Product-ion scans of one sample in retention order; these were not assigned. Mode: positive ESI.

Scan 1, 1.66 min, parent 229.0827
81.070 100
111.043 95
133.065 44
109.066 35
105.071 31
161.063 25
137.058 18
135.080 17
71.013 16
82.073 12
121.060 11
149.058 11
134.067 10
151.080 10
79.052 9
106.075 9
91.056 9
179.068 9

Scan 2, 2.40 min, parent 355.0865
163.039 100
145.025 15
164.043 11
117.033 5
135.044 5
181.054 3
148.111 3

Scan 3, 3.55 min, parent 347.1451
185.118 100
85.027 48
81.067 22
121.065 19
97.028 14
91.038 14
145.048 13
121.104 12
95.087 10
186.117 10
167.103 9
127.044 9
123.117 8
109.029 7
139.113 7
92.923 6
131.044 6
61.032 5

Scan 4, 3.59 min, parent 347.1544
185.117 100
81.070 21
85.029 18
121.066 15
121.101 14
167.107 13
127.038 12
145.048 10
186.119 9
123.116 9
69.036 7
97.032 6
99.045 6
109.036 5
137.097 5
87.045 5
131.048 4

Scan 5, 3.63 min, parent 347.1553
185.117 100
81.071 16
139.115 14
85.029 13
121.100 12
121.063 11
123.118 9
127.036 9
122.102 6
167.113 6
186.124 6
145.053 5
168.113 5
93.069 5
95.086 5
125.058 5
88.051 5
149.115 4

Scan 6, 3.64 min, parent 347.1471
185.117 100
81.069 17
121.106 16
186.121 16
167.104 9
95.087 9
139.109 8
123.115 7
93.074 7
121.063 6
97.029 6
85.028 6
125.055 5
146.056 4

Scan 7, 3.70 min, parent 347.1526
185.117 100
81.069 18
167.109 13
186.122 12
139.113 11
121.102 11
95.088 5
123.115 4
125.060 4
127.042 4
111.116 3
137.102 3
122.103 3
82.073 3
85.029 3
183.082 3

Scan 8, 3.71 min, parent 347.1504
185.118 100
81.070 31
139.111 23
121.101 15
167.105 13
186.122 10
85.028 7
149.096 6
123.118 5
93.068 4
99.066 4
109.032 3
95.107 3
94.068 3
185.053 3
69.067 3
168.115 3

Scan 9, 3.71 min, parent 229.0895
81.070 100
133.064 50
111.043 43
121.065 40
109.064 32
161.060 24
105.071 23
151.076 19
135.082 17
149.059 16
179.069 16
122.069 14
79.056 13
119.048 11
153.055 11
71.016 9
91.052 9
93.068 9

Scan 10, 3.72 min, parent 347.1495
185.118 100
81.070 34
121.103 17
186.120 15
85.027 11
167.107 9
82.072 8
139.109 8
93.069 7
125.056 7
145.054 6
149.091 5
137.092 5
122.104 4
95.085 4
97.073 4
84.101 4
96.097 3

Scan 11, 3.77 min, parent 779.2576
227.090 100
209.083 60
229.106 30
211.096 23
210.085 15
177.052 12
228.103 10
181.087 9
230.110 7
149.060 6
179.076 6
197.084 6
212.105 5
177.100 5
191.062 5
193.088 5
533.220 4

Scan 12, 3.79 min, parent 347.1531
185.117 100
81.070 15
121.102 12
167.104 10
139.114 8
186.120 8
125.058 7
95.085 4
93.072 4
85.025 3
87.041 3
127.042 2
149.099 2
123.118 2
186.174 2
69.039 2
69.070 2
145.046 2

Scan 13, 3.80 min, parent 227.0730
121.065 100
93.070 60
81.069 57
149.060 39
91.055 36
105.070 28
109.064 24
133.065 22
103.053 22
111.044 21
161.062 16
79.054 15
179.070 14
135.079 13
77.040 11
137.059 10
151.076 10
122.065 9

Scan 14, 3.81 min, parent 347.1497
185.117 100
81.070 16
139.111 14
186.119 11
121.101 9
123.116 7
85.028 7
167.105 5
125.059 5
149.094 4
145.045 3
79.051 3
93.070 2
109.099 2
111.079 2
187.115 2
82.071 2
121.065 2

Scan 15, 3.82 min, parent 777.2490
227.092 100
209.081 73
211.098 12
229.106 11
193.086 11
228.095 8
177.056 7
210.085 6
181.082 5
179.071 4
371.135 3
191.068 3
149.060 2
325.103 2
183.107 2
325.144 2
195.070 2
307.224 2

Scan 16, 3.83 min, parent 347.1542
185.117 100
81.069 22
167.105 12
121.102 11
139.114 9
186.123 8
85.028 6
123.116 5
109.099 4
95.084 4
125.061 4
93.073 3
168.110 3
79.056 3
140.117 2
149.096 2
125.131 1
124.121 1

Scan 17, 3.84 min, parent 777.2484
227.090 100
209.080 74
229.105 15
211.103 9
210.083 9
228.096 8
177.054 6
181.089 6
163.061 5
149.060 5
193.083 5
179.078 3
197.078 2
191.070 2
389.160 2
372.131 2
182.116 2
247.086 2

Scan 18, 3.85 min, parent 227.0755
121.066 100
93.069 47
81.069 42
149.060 34
133.064 34
105.070 31
111.044 29
91.054 27
109.065 17
135.080 15
103.055 13
107.084 13
77.039 12
161.062 11
67.053 9
179.071 9
79.053 8
107.045 7

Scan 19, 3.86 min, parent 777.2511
227.092 100
209.082 78
211.097 21
229.109 12
228.095 10
210.087 9
193.081 6
191.071 5
149.059 5
197.082 5
177.062 5
193.108 4
181.084 4
212.096 3
163.061 3
357.181 3
276.711 2
353.128 2

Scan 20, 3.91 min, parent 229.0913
81.069 100
105.069 50
133.065 49
111.044 48
109.064 34
161.059 28
151.076 20
79.053 19
93.069 17
135.077 15
179.071 14
153.057 12
121.065 12
91.056 11
110.069 11
67.052 10
137.060 9
99.006 8

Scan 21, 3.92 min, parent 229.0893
81.069 100
133.064 61
111.044 61
105.069 40
109.066 29
79.053 27
179.070 23
161.061 23
91.055 18
135.082 17
151.074 16
83.048 13
107.087 13
67.054 13
93.069 12
131.089 12
137.056 9
121.063 9

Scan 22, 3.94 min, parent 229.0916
81.070 100
111.045 67
133.065 52
105.070 44
109.065 37
161.062 26
179.072 24
137.060 20
135.079 19
67.055 17
79.057 15
153.050 15
151.076 15
131.083 13
93.070 13
91.054 13
99.008 12
115.052 11

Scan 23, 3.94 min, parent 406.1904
179.069 100
229.108 38
227.123 29
209.118 22
193.087 16
85.063 16
211.096 14
85.028 13
135.079 13
191.107 12
81.070 12
211.133 11
145.101 10
133.063 10
167.105 9
209.074 8
180.076 8
131.086 8

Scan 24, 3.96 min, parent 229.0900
81.070 100
133.065 99
111.043 95
105.070 80
109.065 62
79.054 40
151.074 39
161.062 37
135.082 20
67.053 20
179.070 19
91.053 19
93.071 18
83.049 17
123.083 17
99.005 17
137.062 17
95.085 15

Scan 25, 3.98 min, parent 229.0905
81.069 100
111.044 77
105.069 63
133.065 47
109.065 27
161.058 23
135.079 23
79.053 17
151.074 15
137.057 13
179.072 12
71.013 10
67.055 10
82.071 10
131.087 9
149.099 9
107.050 8
152.077 8

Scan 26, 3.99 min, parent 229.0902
81.069 100
111.045 88
133.065 84
105.070 51
109.066 43
161.060 38
79.053 30
151.076 27
71.011 21
179.069 19
135.083 16
67.052 14
83.047 13
77.038 11
137.059 11
93.068 11
153.062 10
112.049 10

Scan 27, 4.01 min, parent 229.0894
81.070 100
133.064 64
105.071 58
111.044 53
109.065 33
151.075 19
79.054 19
161.060 19
137.059 19
179.071 16
91.053 16
135.079 15
134.068 11
153.055 11
95.087 9
99.005 9
83.048 8
82.071 8

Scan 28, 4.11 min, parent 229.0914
81.069 100
133.065 50
111.045 44
105.070 37
109.065 34
161.061 22
79.054 21
135.078 19
151.074 16
179.070 16
137.058 9
153.053 9
71.012 9
82.073 9
93.069 7
123.079 7
67.054 7
99.009 6

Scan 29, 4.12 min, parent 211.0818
135.080 100
81.069 77
133.064 53
105.070 50
161.059 46
179.070 35
79.054 22
125.022 17
138.032 17
103.054 16
146.039 13
109.063 13
91.055 11
134.065 10
119.046 9
77.037 8
107.050 7
151.077 7

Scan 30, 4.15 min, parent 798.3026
229.108 100
408.183 46
211.098 35
193.086 28
409.200 12
230.110 8
373.151 6
391.185 5
211.200 3
195.093 3
163.069 3
212.100 3

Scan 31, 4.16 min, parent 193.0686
105.070 100
161.058 60
79.053 58
133.065 57
103.054 26
163.033 20
77.039 15
115.058 12
91.056 9
106.072 8
118.041 8
177.054 8
162.062 8
93.068 7
104.057 7
145.026 6
134.061 6
159.043 5

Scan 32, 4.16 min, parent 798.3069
229.107 100
211.098 40
408.184 38
193.086 34
230.113 13
179.070 11
409.192 7
212.099 7
373.151 6
409.261 4
410.197 3
373.236 3
612.448 3
314.123 3

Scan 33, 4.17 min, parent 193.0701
105.070 100
161.058 47
133.065 45
79.054 44
103.055 33
77.038 14
163.038 11
91.054 8
106.074 8
115.055 8
118.044 7
177.047 7
93.070 5
105.042 5
104.059 5
162.063 5
134.071 5
80.058 3

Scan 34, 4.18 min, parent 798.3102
229.106 100
211.097 41
408.185 34
193.085 22
230.108 14
212.098 9
179.070 6
409.189 5
194.089 5
373.137 4
410.188 3
229.257 2
409.289 2
410.291 2
391.170 2

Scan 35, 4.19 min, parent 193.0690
105.069 100
133.064 56
161.060 42
79.056 37
103.057 22
77.038 18
163.045 14
91.053 11
90.044 8
177.055 8
115.053 8
118.041 8
106.076 7
159.046 6
81.070 5
134.061 4
162.064 4
131.046 4

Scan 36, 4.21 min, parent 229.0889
81.070 100
133.065 76
111.044 73
105.069 42
109.065 37
161.060 29
135.080 27
151.074 22
79.054 22
179.070 20
137.059 16
93.070 14
91.053 11
125.058 11
67.053 10
153.052 9
82.074 8
71.013 8

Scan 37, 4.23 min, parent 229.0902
81.070 100
133.065 67
111.044 60
105.071 47
109.065 30
161.060 28
79.054 22
179.069 17
135.082 16
151.076 15
153.054 13
137.061 11
67.055 10
91.052 10
71.012 10
93.069 8
125.060 7
83.047 6

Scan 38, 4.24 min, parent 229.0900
81.069 100
111.044 58
133.065 58
105.070 48
109.065 30
161.060 25
79.054 23
135.080 19
179.070 18
151.076 14
153.054 13
137.061 10
71.012 9
103.040 9
99.007 8
123.081 6
91.055 6
125.059 6

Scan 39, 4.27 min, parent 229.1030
81.070 100
133.064 69
111.044 64
105.070 41
109.065 34
161.059 28
135.082 19
179.071 18
79.054 17
151.076 17
137.059 15
67.054 11
83.048 10
125.058 10
153.055 9
162.058 8
82.072 8
71.014 7

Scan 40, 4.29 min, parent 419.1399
197.079 100
179.071 97
151.075 47
149.098 19
180.075 18
198.089 17
239.098 16
81.072 14
161.059 12
109.060 8
133.065 8
257.101 7
169.085 6
105.089 6
177.039 5

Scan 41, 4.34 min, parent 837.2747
197.080 100
257.101 72
239.090 61
179.069 35
341.125 23
180.070 11
258.102 11
240.091 10
383.156 10
198.088 9
199.081 9
221.077 8
401.126 7
561.195 7
323.112 7
419.145 6
185.112 6
639.220 5

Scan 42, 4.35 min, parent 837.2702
197.082 100
257.102 81
239.095 63
179.070 28
258.106 15
341.123 13
401.142 10
240.093 7
383.129 6
323.118 6
151.076 6
198.082 6
419.144 5
198.109 5
420.172 4
561.225 3
180.074 3

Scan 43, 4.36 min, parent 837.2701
257.104 100
197.080 98
239.092 70
179.071 57
341.124 23
240.091 16
258.104 16
419.157 11
198.082 11
342.143 10
151.078 10
383.130 10
401.150 9
323.106 7
513.206 5
384.119 4
579.232 4
435.154 4

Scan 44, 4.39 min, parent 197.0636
81.069 100
105.069 34
133.065 22
79.053 15
82.073 11
151.075 8
103.054 8
77.038 6
123.081 6
91.054 6
95.084 5
65.038 4
109.063 4
149.067 4
105.043 4
108.056 4
161.058 3
79.080 3

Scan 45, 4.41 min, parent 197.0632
81.070 100
105.070 30
133.063 17
79.053 17
82.071 10
103.052 7
77.037 7
109.066 6
151.079 6
115.054 5
91.057 5
95.084 5
118.042 5
161.070 4
67.055 4
95.051 4
123.079 4
131.046 3

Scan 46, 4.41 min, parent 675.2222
197.082 100
179.070 56
239.092 36
257.100 24
323.105 13
341.128 8
180.072 7
258.112 7
407.699 7
109.060 6
136.002 5
169.077 5
415.088 5

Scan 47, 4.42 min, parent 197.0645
81.069 100
105.069 21
79.054 13
133.065 10
71.012 6
115.055 6
93.068 5
151.077 5
82.077 4
91.054 4
138.025 4
81.031 4
109.066 3
108.070 3
151.141 3
103.053 3
123.079 3
77.037 3

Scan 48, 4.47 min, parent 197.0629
81.070 100
105.070 30
79.054 21
133.065 15
161.061 10
77.038 9
123.080 8
151.073 7
109.065 5
91.054 5
71.012 5
82.074 4
115.054 4
81.031 4
93.068 3
95.083 3

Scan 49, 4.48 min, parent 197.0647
81.069 100
105.069 27
133.064 20
79.054 17
82.074 8
93.073 6
151.079 5
115.054 5
77.037 5
161.058 4
109.064 4
123.077 4
94.080 4
103.052 4
108.054 4
95.046 3
105.118 3
135.081 3

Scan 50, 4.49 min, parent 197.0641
81.070 100
105.070 33
133.062 26
79.054 15
82.071 9
91.055 8
161.060 8
106.080 6
105.110 5
103.054 5
109.063 5
131.047 5
151.080 5
95.046 5
71.009 4

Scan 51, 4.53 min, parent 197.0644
81.069 100
133.063 33
105.070 30
79.056 18
109.064 14
161.059 11
103.050 11
95.091 8
93.071 8
123.080 7
71.013 6
106.075 6
77.036 6
91.059 6
82.081 5

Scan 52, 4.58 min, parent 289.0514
153.017 100
163.039 84
145.032 17
135.040 7
139.037 7
123.041 6
145.070 6
117.035 6
154.019 4
207.079 4

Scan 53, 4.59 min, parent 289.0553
153.018 100
163.038 60
145.029 11
154.020 10
135.045 10
164.040 7
179.034 7
187.048 5
111.007 5
271.056 4
223.951 4

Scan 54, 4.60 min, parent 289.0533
153.018 100
163.038 57
145.027 10
187.037 9
135.044 7
123.045 6
145.059 5
154.023 5
117.042 5
93.035 4
179.037 4
164.035 4

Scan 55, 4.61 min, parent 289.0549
153.020 100
163.039 61
145.025 17
164.040 12
135.047 10
123.045 8
154.019 8
111.007 5
271.055 4
187.035 4
93.033 4
147.074 4
179.035 4
91.047 3
259.071 3
152.043 3
205.077 3

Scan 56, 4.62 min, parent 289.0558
153.018 100
163.040 70
145.027 12
179.033 8
135.041 7
154.019 7
117.036 6
111.011 6
123.044 6
79.056 5
164.046 4
139.039 4
89.040 4
175.102 4
259.056 3
71.044 3
99.055 3

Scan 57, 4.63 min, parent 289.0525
153.019 100
163.037 59
145.027 15
135.044 10
164.041 6
154.022 6
123.043 5
117.030 3
69.000 3
139.041 3
179.034 3
247.076 3

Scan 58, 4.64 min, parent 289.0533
153.017 100
163.040 70
145.029 11
135.043 10
154.018 10
164.045 8
187.039 6
111.004 5
117.032 5
179.032 4
123.045 4
155.042 2
139.035 2
84.056 2
260.056 2
201.072 2

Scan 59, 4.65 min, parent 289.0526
153.019 100
163.038 57
145.029 9
154.024 7
135.042 7
164.047 6
117.035 6
111.007 5
123.045 3
179.034 3
187.047 3
159.046 3
151.074 3
139.038 2
83.019 2
135.121 2
137.071 2
163.111 2

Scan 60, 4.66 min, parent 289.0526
153.018 100
163.040 55
154.022 10
135.042 10
145.028 7
164.043 6
111.006 5
117.033 5
123.044 3
271.060 3
179.035 2
187.045 2
89.035 2
68.995 2
139.040 2
63.017 2
150.030 2

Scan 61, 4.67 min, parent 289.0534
153.019 100
163.038 71
135.045 10
145.030 10
154.023 8
164.043 8
117.033 5
179.036 4
139.042 4
111.007 3
123.042 3
187.044 3
93.033 2
205.042 2
153.093 2
157.057 2
151.042 2

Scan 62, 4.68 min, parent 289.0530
153.019 100
163.039 64
154.025 11
145.029 9
135.045 8
164.042 7
155.022 4
117.033 4
179.038 4
123.048 3
187.038 3
205.100 2
111.007 2
139.041 2
77.035 2
247.149 2
127.035 2
153.083 2

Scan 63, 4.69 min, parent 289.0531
153.018 100
163.039 71
145.028 13
154.020 13
135.042 10
164.038 6
179.037 6
187.039 4
139.043 4
117.033 3
89.037 3
111.007 2
271.060 2
151.044 2
187.083 2
123.043 2
107.051 2
68.995 2

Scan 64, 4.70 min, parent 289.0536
153.018 100
163.039 69
145.027 14
135.043 11
154.022 9
179.033 6
117.035 5
123.045 5
139.037 4
164.045 4
111.007 3
159.045 3
165.046 2
89.037 2
187.038 2
146.028 2
139.088 1
155.016 1

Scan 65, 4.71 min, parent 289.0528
153.019 100
163.039 75
145.029 11
164.043 10
154.022 10
135.045 8
123.043 6
117.032 6
179.032 6
111.007 5
139.039 3
187.035 3
136.051 3
155.026 2
118.034 2
146.032 2
68.999 2
271.077 2

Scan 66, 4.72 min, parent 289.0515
153.018 100
163.040 68
154.024 11
145.028 10
135.046 9
164.042 8
179.032 5
123.043 4
139.034 3
151.037 3
111.008 3
111.044 2
180.051 2
187.033 2
89.039 2
161.060 2
155.026 2
97.042 2

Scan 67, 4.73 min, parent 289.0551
153.018 100
163.038 69
135.042 11
154.021 8
179.038 8
164.044 7
145.029 6
111.040 4
117.038 4
111.007 4
123.044 3
107.048 3
187.046 2
161.062 2
205.070 2
247.059 2
159.040 2
146.032 2

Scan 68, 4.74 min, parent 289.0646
153.017 100
163.039 78
145.030 13
154.022 12
135.043 12
139.039 6
164.044 6
179.037 6
111.009 4
123.042 3
117.033 3
187.041 3
146.031 2
187.180 2
271.061 2
177.047 2
97.029 2
201.053 2

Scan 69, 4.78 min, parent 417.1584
149.095 100
150.099 17
141.020 12
121.101 9
241.136 7
93.068 5
85.028 4
111.090 4
325.120 3
113.031 3
167.122 3

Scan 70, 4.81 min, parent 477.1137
163.039 100
164.042 21
315.089 16
297.071 15
163.087 15
325.091 13
123.046 9
326.077 8
307.076 6
279.077 6
135.042 6
97.023 5

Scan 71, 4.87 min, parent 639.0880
463.088 100
287.057 36
464.087 18
163.040 9
325.089 6
67.057 6
181.065 6
256.078 5

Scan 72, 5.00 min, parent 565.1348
427.106 100
511.124 93
409.088 82
529.134 72
379.081 68
547.140 58
481.113 50
445.113 46
499.119 45
469.110 44
457.116 41
397.087 34
512.134 31
439.099 30
493.123 27
451.099 23
337.068 22
325.074 22

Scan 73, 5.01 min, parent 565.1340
427.103 100
409.093 80
511.128 67
529.133 65
379.089 35
547.140 35
445.113 34
397.090 32
499.122 32
469.118 31
493.113 28
457.116 27
325.070 25
410.110 24
428.116 24
512.140 24
481.115 22
391.085 20

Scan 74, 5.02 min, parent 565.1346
409.093 100
427.106 67
529.146 67
511.124 58
547.145 56
499.121 41
445.112 37
457.105 30
481.110 30
379.082 24
530.138 23
469.114 23
512.124 22
391.089 19
397.091 18
548.146 18
493.108 17
410.087 16

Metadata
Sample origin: Eremophila deserti
Mass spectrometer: micrOTOF-Q II
Sample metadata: material: leaf extract; setting: widespread; phylogenetic clade: ag
Project: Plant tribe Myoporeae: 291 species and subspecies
